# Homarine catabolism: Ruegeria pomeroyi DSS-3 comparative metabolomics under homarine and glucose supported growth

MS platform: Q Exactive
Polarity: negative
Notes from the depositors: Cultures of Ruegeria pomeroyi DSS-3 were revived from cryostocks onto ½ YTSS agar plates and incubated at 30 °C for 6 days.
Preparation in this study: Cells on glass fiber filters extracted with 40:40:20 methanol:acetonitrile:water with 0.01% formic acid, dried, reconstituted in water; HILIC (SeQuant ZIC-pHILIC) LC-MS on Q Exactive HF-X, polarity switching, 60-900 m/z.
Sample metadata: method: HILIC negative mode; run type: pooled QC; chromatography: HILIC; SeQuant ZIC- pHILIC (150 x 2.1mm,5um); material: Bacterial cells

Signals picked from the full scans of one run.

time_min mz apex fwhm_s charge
20.82 141.066 5.1e4 53 -
20.83 61.001 2.5e5 45 -
20.83 61.026 4.1e4 15 -
20.83 123.930 3.6e4 21 -
20.86 135.019 5.2e4 66 -
20.86 168.041 5.0e4 6 -
20.86 79.029 3.9e4 6 -
20.89 213.074 1.2e5 10 -
20.89 75.993 3.7e4 6 -
20.91 107.037 4.8e4 7 -
20.93 194.939 3.7e4 18 -
20.96 112.984 3.5e5 6 -
20.96 200.094 5.4e4 8 -
20.96 177.041 4.4e4 25 -
20.97 71.013 5.1e4 5 -
21.01 118.941 4.1e4 35 -
21.01 182.056 3.6e4 9 -
21.02 61.009 7.0e4 23 -
21.02 188.939 5.0e4 24 -
21.02 120.971 3.7e4 10 -
21.04 99.055 4.7e4 42 -
21.05 138.066 1.8e5 38 -
21.05 156.041 4.0e4 11 -
21.05 172.970 3.8e4 27 -
21.08 336.899 5.0e4 32 -
21.08 276.932 4.0e4 10 -
21.08 248.973 3.9e4 47 -
21.10 122.035 3.3e5 8 -
21.10 107.037 4.0e4 8 -
21.12 61.017 1.6e5 9 -
21.12 214.081 1.1e5 23 -
21.12 79.029 4.5e4 9 -
21.12 71.013 4.4e4 13 -
21.15 196.062 4.1e4 42 -
21.15 127.014 3.7e4 11 -
21.17 139.050 1.1e5 12 -
21.17 153.030 4.6e4 26 -
21.17 123.038 4.2e4 6 -
21.18 125.035 2.7e5 46 -
21.18 69.008 1.2e5 23 -
21.18 162.078 4.6e4 14 -
21.18 125.071 3.9e4 8 -
21.20 164.082 7.1e4 19 -
21.20 141.066 4.6e4 43 -
21.21 102.018 4.1e4 8 -
21.21 103.039 3.5e4 11 -
21.24 194.939 3.6e4 6 -
21.26 199.062 6.7e4 6 -
21.26 159.030 6.2e4 25 -
21.26 183.067 6.1e4 22 -
21.26 232.084 5.9e4 21 -
21.26 162.030 5.9e4 24 -
21.26 149.035 5.6e4 37 -
21.26 139.061 4.1e4 10 -
21.26 122.071 3.8e4 11 -
21.26 118.008 3.8e4 13 -
21.28 89.013 8.9e4 17 -
21.28 225.089 4.6e4 17 -
21.28 116.958 4.0e4 11 -
21.28 194.905 3.7e4 11 -
21.29 178.061 8.9e4 34 -
21.29 61.008 7.1e4 31 -
21.29 182.056 5.2e4 40 -
21.29 200.057 5.1e4 15 -
21.29 78.958 5.0e4 35 -
21.29 142.040 5.0e4 21 -
21.29 230.104 4.9e4 21 -
21.29 200.094 4.9e4 15 -
21.29 243.100 4.2e4 33 -
21.29 123.030 4.1e4 18 -
21.29 96.019 3.8e4 5 -
21.31 131.035 3.6e5 34 -
21.31 66.008 3.0e5 20 -
21.31 123.055 2.8e5 82 -
21.31 97.039 2.5e5 99 -
21.31 161.046 1.4e5 13 -
21.31 112.003 6.8e4 11 -
21.31 84.027 6.5e4 40 -
21.31 185.082 5.9e4 9 -
21.31 204.089 5.6e4 15 -
21.31 229.084 4.9e4 11 -
21.31 97.003 4.2e4 13 -
21.31 180.041 3.9e4 5 -
21.31 112.050 3.8e4 11 -
21.34 151.050 9.7e4 18 -
21.34 174.066 8.5e4 31 -
21.34 174.078 6.0e4 34 -
21.34 115.050 5.6e4 64 -
21.34 219.088 5.1e4 12 -
21.34 156.041 4.4e4 11 -
21.34 136.014 3.7e4 15 -
21.37 61.001 1.0e5 9 -
21.39 156.907 1.8e5 54 -
21.39 61.017 1.7e5 4 -
21.39 61.027 4.8e4 7 -
21.39 123.978 3.7e4 24 -
21.39 192.077 3.6e4 12 -
21.40 107.024 3.1e5 48 -
21.40 140.045 1.4e5 4 -
21.40 94.003 8.5e4 32 -
21.40 160.062 7.3e4 30 -
21.40 132.019 5.3e4 34 -
21.40 165.041 5.1e4 17 -
21.40 168.077 4.4e4 32 -
21.40 262.907 4.3e4 22 -
21.42 112.984 4.1e5 39 -
21.42 61.001 2.5e5 35 -
21.42 61.115 1.5e5 22 -
21.42 160.909 7.4e4 13 -
21.42 144.974 5.9e4 17 -
21.42 73.016 4.4e4 29 -
21.44 162.030 5.7e4 19 -
21.44 85.039 5.0e4 20 -
21.44 158.071 4.1e4 13 -
21.45 158.908 6.6e4 41 -
21.45 320.896 3.7e4 22 -
21.45 227.201 3.6e4 8 -
21.47 173.957 4.2e4 28 -
21.48 96.976 1.8e5 289 -
21.48 118.008 4.2e4 13 -
21.48 61.009 4.1e4 7 -
21.52 78.958 5.0e4 11 -
21.52 176.082 4.0e4 11 -
21.52 123.030 3.9e4 45 -
21.55 214.080 1.2e5 106 -
21.55 146.054 6.1e4 62 -
21.55 158.035 4.7e4 12 -
21.56 137.054 5.8e4 9 -
21.56 284.268 5.1e4 53 -
21.56 95.060 4.5e4 19 -
21.56 88.987 4.3e4 9 -
21.56 99.008 3.9e4 12 -
21.56 153.030 3.8e4 12 -
21.58 103.039 4.1e4 27 -
21.58 96.019 3.7e4 9 -
21.63 155.045 4.4e4 16 -
21.64 73.016 5.0e4 7 -
21.64 194.939 4.2e4 19 -
21.64 183.067 3.8e4 10 -
21.68 61.017 1.5e5 13 -
21.68 190.062 4.2e4 8 -
21.69 61.026 5.8e4 56 -
21.71 61.027 5.8e4 29 -
21.71 226.818 4.1e4 34 -
21.72 256.890 3.6e4 16 -
21.76 177.041 4.3e4 6 -
21.77 232.924 3.9e4 16 -
21.79 204.913 4.2e4 11 -
21.79 320.896 3.8e4 26 -
21.80 174.954 3.6e4 7 -
21.82 176.057 4.1e4 15 -
21.84 99.019 2.0e5 105 -
21.84 198.078 1.0e5 7 -
21.84 204.089 6.5e4 62 -
21.84 107.037 5.3e4 9 -
21.84 115.029 4.4e4 7 -
21.84 156.041 3.9e4 23 -
21.87 147.019 3.6e4 14 -
21.88 118.008 3.7e4 15 -
21.90 199.170 5.1e4 85 -
21.91 74.993 2.3e5 160 -
21.91 61.017 8.5e4 5 -
21.91 226.816 5.0e4 61 -
21.91 182.056 4.5e4 8 -
21.91 248.973 4.0e4 17 -
21.91 119.035 3.7e4 8 -
21.95 237.124 5.3e4 49 -
21.95 174.954 4.4e4 7 -
21.96 85.003 5.3e4 40 -
21.96 250.948 5.0e4 9 -
21.96 173.957 5.0e4 58 -
21.98 95.024 3.1e5 59 -
21.98 61.016 1.6e5 5 -
21.98 116.958 4.1e4 10 -
21.98 115.002 3.5e4 20 -
21.99 230.104 7.2e4 16 -
21.99 152.034 3.7e4 8 -
22.01 102.019 4.1e4 11 -
22.01 219.088 3.5e4 31 -
22.03 115.075 2.1e5 129 -
22.03 61.027 4.7e4 12 -
22.04 123.019 1.3e5 12 -
22.04 61.004 5.8e4 19 -
22.04 149.054 5.6e4 23 -
22.04 232.924 4.4e4 11 -
22.07 214.081 1.2e5 32 -
22.07 61.009 6.2e4 32 -
22.11 120.056 4.1e5 30 -
22.12 174.078 6.4e4 17 -
22.12 159.030 6.2e4 23 -
22.12 142.040 6.0e4 20 -
22.12 96.019 4.9e4 7 -
22.12 93.045 4.6e4 10 -
22.12 165.041 4.2e4 41 -
22.12 115.029 4.1e4 34 -
22.12 218.068 3.8e4 33 -
22.12 153.066 3.7e4 11 -
22.14 94.992 3.2e5 104 -
22.14 110.043 1.0e5 33 -
22.15 199.062 4.7e4 35 -
